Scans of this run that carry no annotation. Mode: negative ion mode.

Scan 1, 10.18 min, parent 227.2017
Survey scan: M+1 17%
ion 184.3274: 23; ion 227.2008: 100

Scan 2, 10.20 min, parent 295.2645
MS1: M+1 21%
ion 295.2647: 100

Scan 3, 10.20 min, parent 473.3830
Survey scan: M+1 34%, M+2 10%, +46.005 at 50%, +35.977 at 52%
ion 219.0833: 14; ion 387.2747: 12; ion 457.3525: 15; ion 473.3849: 100

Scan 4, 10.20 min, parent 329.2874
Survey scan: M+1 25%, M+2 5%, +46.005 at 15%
ion 311.2765: 11; ion 313.2553: 9; ion 314.2551: 2; ion 329.2878: 100

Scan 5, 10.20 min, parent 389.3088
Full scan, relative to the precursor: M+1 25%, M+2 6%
ion 329.2858: 100

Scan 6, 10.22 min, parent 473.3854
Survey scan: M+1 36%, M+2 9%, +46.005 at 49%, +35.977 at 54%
ion 219.0899: 20; ion 473.3852: 100

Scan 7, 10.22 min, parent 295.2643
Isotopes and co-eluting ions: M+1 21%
ion 209.2282: 4; ion 295.2642: 100

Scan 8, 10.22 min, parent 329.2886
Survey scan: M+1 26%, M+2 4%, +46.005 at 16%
ion 236.1072: 2; ion 311.2763: 10; ion 312.2783: 4; ion 313.2545: 8;
ion 314.2634: 2; ion 329.2883: 100

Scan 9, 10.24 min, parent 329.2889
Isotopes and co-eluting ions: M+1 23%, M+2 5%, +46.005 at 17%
ion 270.2546: 2; ion 311.2787: 7; ion 312.2759: 2; ion 313.2555: 7;
ion 314.2602: 6; ion 315.2514: 2; ion 329.2885: 100

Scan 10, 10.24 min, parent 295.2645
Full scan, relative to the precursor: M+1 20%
ion 221.1540: 6; ion 237.1107: 6; ion 295.2656: 100

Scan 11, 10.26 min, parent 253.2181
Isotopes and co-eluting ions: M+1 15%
ion 253.2162: 100

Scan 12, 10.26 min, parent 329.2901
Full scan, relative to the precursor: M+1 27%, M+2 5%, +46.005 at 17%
ion 311.2755: 2; ion 313.2567: 4; ion 314.2606: 2; ion 329.2885: 100

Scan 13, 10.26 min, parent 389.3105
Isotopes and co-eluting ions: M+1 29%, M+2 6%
ion 275.1678: 51; ion 295.2634: 52; ion 327.1817: 100

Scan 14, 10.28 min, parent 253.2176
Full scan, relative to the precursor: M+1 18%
ion 253.2183: 100

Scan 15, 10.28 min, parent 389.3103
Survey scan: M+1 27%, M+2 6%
ion 329.2923: 100

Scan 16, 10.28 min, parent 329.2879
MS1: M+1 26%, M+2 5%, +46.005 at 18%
ion 311.2780: 8; ion 312.2842: 2; ion 313.2595: 10; ion 329.2893: 100

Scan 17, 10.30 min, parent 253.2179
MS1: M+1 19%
ion 235.2058: 11; ion 253.2189: 100

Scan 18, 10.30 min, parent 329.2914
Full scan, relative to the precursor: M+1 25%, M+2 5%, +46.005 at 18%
ion 222.1581: 2; ion 311.2786: 12; ion 313.2552: 9; ion 329.2889: 100

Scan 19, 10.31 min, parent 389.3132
ion 329.2909: 100

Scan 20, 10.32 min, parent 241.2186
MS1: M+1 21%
ion 241.2173: 100

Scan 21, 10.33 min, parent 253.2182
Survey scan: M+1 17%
ion 253.2174: 100

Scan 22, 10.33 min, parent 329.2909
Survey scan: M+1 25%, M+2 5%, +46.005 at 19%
ion 244.2070: 2; ion 246.0310: 2; ion 311.2711: 5; ion 311.2829: 4;
ion 312.2772: 2; ion 313.2574: 6; ion 314.2586: 3; ion 329.2889: 100

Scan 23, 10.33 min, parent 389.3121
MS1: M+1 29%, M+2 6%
ion 329.2875: 100

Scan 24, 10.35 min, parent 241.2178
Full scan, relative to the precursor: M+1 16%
ion 241.2162: 100

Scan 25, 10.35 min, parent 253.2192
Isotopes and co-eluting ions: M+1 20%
ion 253.2173: 100

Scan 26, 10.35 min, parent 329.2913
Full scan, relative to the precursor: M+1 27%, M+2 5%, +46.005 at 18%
ion 311.2803: 7; ion 312.2764: 2; ion 313.2566: 8; ion 313.2728: 2;
ion 314.2571: 3; ion 329.2880: 100

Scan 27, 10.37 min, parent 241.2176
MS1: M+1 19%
ion 125.0364: 28; ion 241.2177: 100

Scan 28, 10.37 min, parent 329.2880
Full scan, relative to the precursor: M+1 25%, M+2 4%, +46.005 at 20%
ion 236.1042: 2; ion 311.2772: 11; ion 312.2817: 6; ion 313.2485: 2;
ion 313.2598: 9; ion 314.2661: 3; ion 329.2883: 100

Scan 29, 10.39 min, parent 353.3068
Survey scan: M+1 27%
ion 353.2769: 16; ion 353.3084: 100

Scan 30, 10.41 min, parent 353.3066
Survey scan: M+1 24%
ion 353.3083: 100

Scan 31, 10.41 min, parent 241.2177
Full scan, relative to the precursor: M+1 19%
ion 241.2186: 100

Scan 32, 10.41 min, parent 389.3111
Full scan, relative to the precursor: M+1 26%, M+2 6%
ion 329.2885: 100

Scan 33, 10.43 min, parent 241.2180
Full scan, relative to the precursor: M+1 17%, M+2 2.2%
ion 241.2184: 100

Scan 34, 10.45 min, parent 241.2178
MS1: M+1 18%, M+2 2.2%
ion 222.0685: 11; ion 241.2188: 100

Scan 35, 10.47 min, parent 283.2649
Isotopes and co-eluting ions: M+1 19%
ion 283.2654: 100

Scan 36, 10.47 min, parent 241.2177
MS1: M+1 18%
ion 241.2164: 100

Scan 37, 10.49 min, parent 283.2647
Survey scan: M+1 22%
ion 283.2276: 3; ion 283.2647: 100

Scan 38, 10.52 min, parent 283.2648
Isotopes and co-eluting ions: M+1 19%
ion 218.7830: 1; ion 283.2649: 100

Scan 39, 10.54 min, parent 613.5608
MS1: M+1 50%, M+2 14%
ion 283.2647: 100; ion 284.2672: 16

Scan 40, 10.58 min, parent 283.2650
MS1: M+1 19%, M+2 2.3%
ion 107.8897: 1; ion 283.2649: 100

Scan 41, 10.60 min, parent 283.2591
ion 283.2647: 100; ion 283.2910: 2

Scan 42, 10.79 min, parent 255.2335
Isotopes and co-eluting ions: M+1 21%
ion 255.2333: 100

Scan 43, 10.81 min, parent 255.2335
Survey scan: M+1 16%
ion 171.1135: 7; ion 255.2326: 100

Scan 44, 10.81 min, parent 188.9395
ion 126.9055: 100

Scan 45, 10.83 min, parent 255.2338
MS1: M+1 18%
ion 237.2255: 4; ion 255.2339: 100

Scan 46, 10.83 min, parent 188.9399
ion 126.9048: 100

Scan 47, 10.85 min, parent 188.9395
ion 126.9051: 100

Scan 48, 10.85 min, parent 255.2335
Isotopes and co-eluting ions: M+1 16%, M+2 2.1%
ion 255.2334: 100

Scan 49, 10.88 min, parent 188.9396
ion 126.9057: 100; ion 188.9376: 27

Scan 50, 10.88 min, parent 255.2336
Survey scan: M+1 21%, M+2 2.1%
ion 255.2324: 100

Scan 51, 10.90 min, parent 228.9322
ion 188.9391: 100

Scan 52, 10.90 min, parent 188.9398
ion 126.9050: 100; ion 188.9388: 12

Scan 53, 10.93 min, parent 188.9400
ion 126.9049: 100; ion 188.9411: 46

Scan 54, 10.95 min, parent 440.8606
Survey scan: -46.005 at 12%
ion 294.9041: 32; ion 312.9088: 17; ion 334.8994: 100; ion 400.8588: 20

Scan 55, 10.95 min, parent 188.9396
ion 126.9054: 100

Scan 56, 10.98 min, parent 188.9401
ion 126.9056: 100

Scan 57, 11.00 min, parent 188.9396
ion 126.9046: 100; ion 188.9376: 23

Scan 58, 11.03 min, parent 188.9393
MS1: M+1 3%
ion 126.9049: 100; ion 188.9407: 25

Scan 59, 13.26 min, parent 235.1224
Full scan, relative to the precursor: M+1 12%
ion 177.0905: 83; ion 207.1398: 94; ion 217.1130: 100; ion 235.1225: 66

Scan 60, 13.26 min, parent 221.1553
ion 182.9177: 41; ion 221.1574: 100

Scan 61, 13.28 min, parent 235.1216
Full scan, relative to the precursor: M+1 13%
ion 177.0920: 100; ion 207.1361: 66; ion 216.0304: 41; ion 235.1208: 54

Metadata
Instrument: Bruker timsTOF
Sample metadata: run type: blank; site: no; material: Gametophyte of algae; season: no; fractiontype: no
Project: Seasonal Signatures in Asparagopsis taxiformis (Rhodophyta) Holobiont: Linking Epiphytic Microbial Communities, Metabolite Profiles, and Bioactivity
